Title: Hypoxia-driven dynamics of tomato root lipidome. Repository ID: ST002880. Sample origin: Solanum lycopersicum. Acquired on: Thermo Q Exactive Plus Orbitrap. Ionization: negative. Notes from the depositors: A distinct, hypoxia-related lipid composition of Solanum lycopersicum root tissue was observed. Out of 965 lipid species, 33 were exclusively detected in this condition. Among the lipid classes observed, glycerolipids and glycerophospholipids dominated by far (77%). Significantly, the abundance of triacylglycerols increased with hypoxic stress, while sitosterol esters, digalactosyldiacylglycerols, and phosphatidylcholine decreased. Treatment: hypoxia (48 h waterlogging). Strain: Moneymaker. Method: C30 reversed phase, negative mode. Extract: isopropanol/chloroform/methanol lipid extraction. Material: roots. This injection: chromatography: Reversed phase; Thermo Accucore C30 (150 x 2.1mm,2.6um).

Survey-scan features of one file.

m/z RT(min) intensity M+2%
113.0240 35.79 1.2e5 -
150.8884 35.82 6.7e4 -
112.9444 35.84 1.8e5 -
137.0231 35.87 8.3e4 -
117.9349 35.90 3.5e5 -
112.9806 35.90 2.2e5 -
215.0092 35.90 7.2e4 -
117.9272 35.92 3.2e5 -
113.0218 36.01 1.3e5 -
100.9321 36.08 6.0e5 -
112.9801 36.08 2.5e5 -
112.9451 36.08 2.4e5 -
112.9446 36.17 2.2e5 -
103.0386 36.20 1.8e5 -
112.9459 36.23 2.2e5 -
113.0229 36.25 2.8e5 -
116.9197 36.29 3.2e5 -
117.9349 36.31 3.5e5 -
100.9446 36.31 1.3e5 -
116.9194 36.33 3.5e5 -
112.9804 36.35 2.4e5 -
112.9445 36.37 1.9e5 -
158.9898 36.38 1.1e5 -
112.9799 36.51 2.1e5 -
100.9321 36.52 5.7e5 -
112.9455 36.53 2.3e5 -
100.9244 36.56 1.1e5 -
112.9449 36.69 2.4e5 -
160.9172 36.71 1.8e5 -
117.9349 36.74 3.4e5 -
103.0385 36.76 1.6e5 -
113.0229 36.79 2.7e5 -
112.9803 36.83 2.4e5 -
100.9321 36.86 5.9e5 -
112.9457 36.89 2.2e5 -
113.0226 36.96 2.5e5 -
112.9803 36.97 2.2e5 -
112.9447 36.98 2.2e5 -
116.9194 37.05 2.8e5 -
384.9352 37.14 6.1e5 -
117.9349 37.14 2.8e5 -
113.0227 37.20 2.8e5 -
112.9443 37.20 1.9e5 -
100.9321 37.26 5.8e5 -
112.9457 37.30 2.2e5 -
112.9807 37.30 2.0e5 -
162.0185 37.30 9.7e4 -
113.0228 37.41 2.6e5 -
116.9194 37.45 3.1e5 -
100.9321 37.51 5.9e5 -
112.9801 37.51 2.5e5 -
113.0234 37.56 2.5e5 -
112.9805 37.57 2.2e5 -
112.9460 37.57 2.0e5 -
112.9447 37.60 2.2e5 -
116.9194 37.65 3.0e5 -
113.0226 37.65 2.4e5 -
112.9801 37.65 2.3e5 -
103.0385 37.78 1.8e5 -
112.9804 37.80 2.3e5 -
113.0230 37.88 2.6e5 -
112.9801 37.88 2.2e5 -
103.0386 37.88 1.8e5 -
113.0218 37.90 1.3e5 -
112.9802 37.94 2.4e5 -
112.9445 38.04 1.9e5 -
112.9802 38.08 2.4e5 -
112.9883 38.10 2.2e5 -
113.0225 38.12 2.3e5 -
116.9198 38.23 2.8e5 -
113.0232 38.23 2.5e5 -
112.9445 38.23 1.9e5 -
520.9097 38.26 1.9e5 -
154.9725 38.26 1.5e5 -
100.9446 38.26 1.2e5 -
112.9454 38.28 2.4e5 -
112.9803 38.28 2.3e5 -
112.9895 38.30 1.1e5 -
249.9778 38.31 7.2e4 -
231.9312 38.35 6.1e5 -
116.9196 38.36 5.6e5 -
113.0228 38.36 2.0e5 -
235.9255 38.36 1.6e5 -
137.0343 38.36 7.2e4 -
233.9302 38.39 5.8e5 -
234.9290 38.39 5.7e5 -
230.9311 38.39 4.8e5 -
114.9326 38.39 4.2e5 -
238.9318 38.39 3.7e5 -
235.9306 38.39 3.3e5 -
232.9295 38.39 3.0e5 -
162.8923 38.39 2.2e5 -
204.9397 38.39 2.2e5 -
160.8916 38.39 1.7e5 -
202.9389 38.39 1.7e5 -
201.9400 38.39 1.6e5 -
156.8937 38.39 1.6e5 -
159.8928 38.39 1.6e5 -
198.9409 38.39 1.3e5 -
161.8929 38.39 1.1e5 -
127.0363 38.39 9.1e4 -
164.8943 38.39 8.9e4 -
206.9418 38.39 8.7e4 -
157.0106 38.39 8.0e4 -
203.9402 38.39 7.6e4 -
316.9477 38.42 6.0e5 -
128.9582 38.42 3.8e5 -
117.9176 38.42 3.7e5 -
260.9162 38.42 2.9e5 -
114.9884 38.42 2.0e5 -
328.9035 38.42 1.5e5 -
264.9342 38.42 1.4e5 -
262.9116 38.42 1.1e5 -
329.9011 38.42 1.0e5 -
200.9393 38.42 9.5e4 -
397.8888 38.42 8.5e4 -
196.9461 38.42 7.5e4 -
261.9139 38.44 2.9e5 -
176.9123 38.44 1.5e5 -
226.9623 38.44 1.1e5 -
343.9947 38.44 1.0e5 -
115.8785 38.44 9.0e4 -
116.8861 38.44 8.4e4 -
125.9275 38.44 8.2e4 -
144.8655 38.44 8.2e4 -
100.9244 38.47 5.5e5 -
224.8797 38.47 4.4e5 -
131.9143 38.47 3.6e5 6
190.8875 38.47 2.8e5 -
134.9204 38.47 1.7e5 -
118.9350 38.47 1.6e5 -
101.9226 38.47 1.5e5 -
161.9174 38.47 1.5e5 -
102.9304 38.47 1.2e5 -
115.9235 38.47 1.1e5 -
186.8871 38.47 1.1e5 -
144.9279 38.47 9.6e4 -
116.9679 38.47 8.9e4 -
158.8920 38.47 8.1e4 -
158.9228 38.47 7.4e4 -
116.9306 38.47 6.9e4 -
221.8782 38.50 4.3e5 -
218.8773 38.50 4.2e5 -
312.8362 38.50 2.7e5 -
228.9053 38.50 2.4e5 -
187.8879 38.50 1.8e5 -
184.8888 38.50 1.8e5 -
188.8869 38.50 1.8e5 -
235.0846 38.50 1.2e5 -
192.8895 38.50 1.2e5 -
118.9313 38.50 1.1e5 -
189.8881 38.50 1.0e5 -
116.9314 38.50 9.7e4 -
160.9900 38.50 8.1e4 -
116.8864 38.50 7.6e4 -
328.8311 38.50 7.2e4 -
336.8555 38.53 4.5e5 38
334.8545 38.53 3.2e5 -
335.8558 38.53 2.0e5 -
236.0825 38.53 9.2e4 -
116.9235 38.53 9.2e4 -
115.9147 38.53 8.3e4 -
333.8558 38.55 3.1e5 -
130.9276 38.55 2.9e5 -
330.8568 38.55 2.4e5 67
275.8954 38.55 1.1e5 -
115.9159 38.55 9.4e4 -
144.9160 38.55 9.2e4 -
246.8233 38.55 6.8e4 -
274.8957 38.58 5.4e5 -
101.9322 38.58 4.2e5 -
147.9199 38.58 2.1e5 -
242.9055 38.58 1.9e5 -
198.8636 38.58 1.5e5 -
351.9069 38.58 1.5e5 -
202.8566 38.58 8.5e4 -
115.8790 38.60 1.0e5 -
144.8659 38.60 8.5e4 -
115.9150 38.62 1.1e5 -
148.9378 38.62 1.1e5 -
260.8435 38.62 7.8e4 -
117.9177 38.63 4.6e5 -
228.8533 38.63 1.7e5 -
144.9165 38.65 9.3e4 -
193.9306 38.66 1.1e5 -
148.9176 38.68 2.1e5 -
260.8988 38.68 1.7e5 -
193.0375 38.68 8.7e4 -
116.9236 38.68 8.2e4 -
340.8593 38.68 7.5e4 -
156.9799 38.71 4.2e5 -
130.9276 38.71 2.8e5 -
160.9781 38.71 9.7e4 -
115.8798 38.71 8.4e4 -
114.9326 38.72 4.7e5 -
117.9176 38.72 4.5e5 -
293.1758 38.72 8.9e4 -
150.8883 38.72 8.2e4 -
307.8807 38.72 7.2e4 -
115.9226 38.76 9.6e4 -
379.9382 38.78 9.7e4 -
256.9061 38.79 3.3e5 -
130.9276 38.79 2.8e5 -
117.9236 38.79 1.5e5 -
115.9599 38.79 1.0e5 -
144.9790 38.79 8.8e4 -
116.9229 38.79 6.9e4 -
217.8533 38.81 9.1e4 -
115.9157 38.82 9.5e4 -
116.9232 38.82 7.5e4 -
144.9285 38.83 9.2e4 -
117.9176 38.85 4.1e5 -
144.9164 38.85 9.0e4 -
193.9306 38.85 8.7e4 -
358.8259 38.86 7.6e4 -
100.9244 38.92 3.0e5 -
117.9177 38.94 4.1e5 -
216.8532 38.94 3.5e5 -
134.9205 38.94 1.7e5 -
102.9305 38.94 9.6e4 -
116.9236 38.94 6.9e4 -
115.9602 38.96 8.8e4 -
144.9794 38.96 7.8e4 -
144.9164 38.97 9.0e4 -
115.9151 38.98 9.2e4 -
193.9304 38.98 7.9e4 -
117.9176 39.04 4.0e5 -
115.9590 39.04 9.5e4 -
193.9306 39.07 8.1e4 -
115.9153 39.08 9.4e4 -
144.8658 39.08 9.3e4 -
115.8787 39.09 1.0e5 -
133.9222 39.12 5.7e5 -
117.9176 39.12 4.2e5 -
144.9280 39.12 9.1e4 -
144.9796 39.14 8.2e4 -
113.0231 39.14 6.8e4 -
114.9326 39.15 3.6e5 -
117.9349 39.16 6.1e5 -
114.9326 39.21 3.6e5 -
115.9152 39.21 1.0e5 -
133.9223 39.22 5.4e5 -
117.9177 39.22 4.1e5 -
113.9875 39.22 1.4e5 -
115.8788 39.22 1.0e5 -
144.9166 39.26 8.7e4 -
114.9326 39.27 3.8e5 -
101.9399 39.28 9.4e4 -
133.9223 39.29 5.0e5 -
113.0229 39.30 6.9e4 -
115.9155 39.31 7.8e4 -
116.9237 39.31 6.6e4 -
115.9589 39.32 7.9e4 -
117.9177 39.36 3.8e5 -
113.9248 39.36 6.2e5 -
115.9152 39.36 9.8e4 -
133.9223 39.37 4.9e5 -
115.8796 39.41 8.3e4 -
100.9244 39.41 2.7e5 -
101.9322 39.42 3.2e5 -
115.9597 39.42 8.9e4 -
144.9780 39.42 8.3e4 -
133.9223 39.43 4.8e5 -
144.9283 39.43 8.5e4 -
113.9248 39.48 6.2e5 -
100.9245 39.48 2.5e5 -
113.9875 39.48 1.4e5 -
115.8784 39.48 8.4e4 -
193.9306 39.48 8.0e4 -
115.9607 39.51 6.6e4 -
156.9799 39.52 2.9e5 -
144.9280 39.52 8.0e4 -
115.9150 39.54 7.9e4 -
100.9244 39.55 2.5e5 -
115.9156 39.56 7.9e4 -
133.9222 39.58 4.6e5 -
193.9306 39.59 8.1e4 -
113.0229 39.61 7.9e4 -
115.9235 39.64 8.7e4 -
117.9176 39.66 3.6e5 -
144.9166 39.72 8.3e4 -
115.9155 39.75 8.6e4 -
115.9151 39.81 8.7e4 -
144.9167 39.81 8.6e4 -
113.9248 39.82 6.0e5 -
117.9177 39.82 4.0e5 -
117.9238 39.82 1.2e5 -
193.9306 39.82 7.0e4 -
133.9222 39.85 4.4e5 -
115.9604 39.87 7.4e4 -
101.9322 39.90 3.8e5 -
115.9155 39.92 8.9e4 -
101.9399 39.93 1.1e5 -
115.9151 39.93 8.2e4 -
115.9591 39.93 8.1e4 -
100.9245 39.95 2.7e5 -
115.8796 39.95 7.6e4 -
144.8668 39.95 7.2e4 -
117.9177 39.97 3.6e5 -
144.9280 39.97 7.8e4 -
144.9167 40.00 7.1e4 -
133.9223 40.05 5.0e5 -
115.8787 40.05 8.6e4 -
144.8655 40.05 7.4e4 -
117.9349 40.07 4.8e5 -
113.9248 40.09 6.0e5 -
130.9276 40.10 2.2e5 -
115.9151 40.10 9.7e4 -
193.9306 40.10 7.1e4 -
133.9223 40.11 4.8e5 -
144.8652 40.11 6.9e4 -
117.9177 40.11 3.8e5 -
121.0280 40.11 1.1e5 -
115.9590 40.11 8.7e4 -
113.0230 40.11 7.3e4 -
144.9169 40.15 8.1e4 -
144.9279 40.15 7.1e4 -
117.9349 40.16 5.5e5 -
144.9163 40.16 8.4e4 -
115.8793 40.16 8.3e4 -
144.8664 40.16 7.7e4 -
115.8790 40.21 8.2e4 -
117.9177 40.26 3.8e5 -
101.9322 40.26 3.4e5 -
115.9604 40.28 8.0e4 -
144.9163 40.29 7.9e4 -
113.0229 40.35 7.3e4 -
133.9223 40.36 4.1e5 -
115.9151 40.36 7.6e4 -
117.9177 40.46 3.4e5 -
156.9799 40.47 2.5e5 -
115.9149 40.47 8.2e4 -
115.9158 40.47 7.3e4 -
133.9223 40.48 4.7e5 -
148.9378 40.48 8.1e4 -
115.8787 40.54 8.0e4 -
133.9223 40.57 4.5e5 -
147.9199 40.57 1.5e5 -
115.9591 40.57 8.5e4 -
117.9177 40.58 3.9e5 -
113.9248 40.61 5.5e5 -
115.9150 40.62 8.0e4 -
115.9600 40.63 7.2e4 -
100.9244 40.64 2.4e5 -
144.9796 40.64 6.7e4 -
115.9601 40.65 7.4e4 -
133.9222 40.67 4.2e5 -
115.8779 40.67 6.8e4 -
113.9248 40.71 5.7e5 -
130.9276 40.71 2.1e5 -
144.9280 40.71 7.8e4 -
100.9245 40.72 2.8e5 -
115.9591 40.74 7.6e4 -
113.0229 40.74 6.9e4 -
133.9223 40.78 3.8e5 -
279.0720 40.78 2.1e5 -
115.8789 40.78 8.0e4 -
144.9173 40.78 8.0e4 -
115.9151 40.78 8.0e4 -
144.8660 40.78 7.9e4 -
113.0229 40.81 6.9e4 -
117.9177 40.83 3.8e5 -
115.8789 40.84 8.0e4 -
100.9245 40.92 2.5e5 -
113.0230 40.96 8.3e4 -
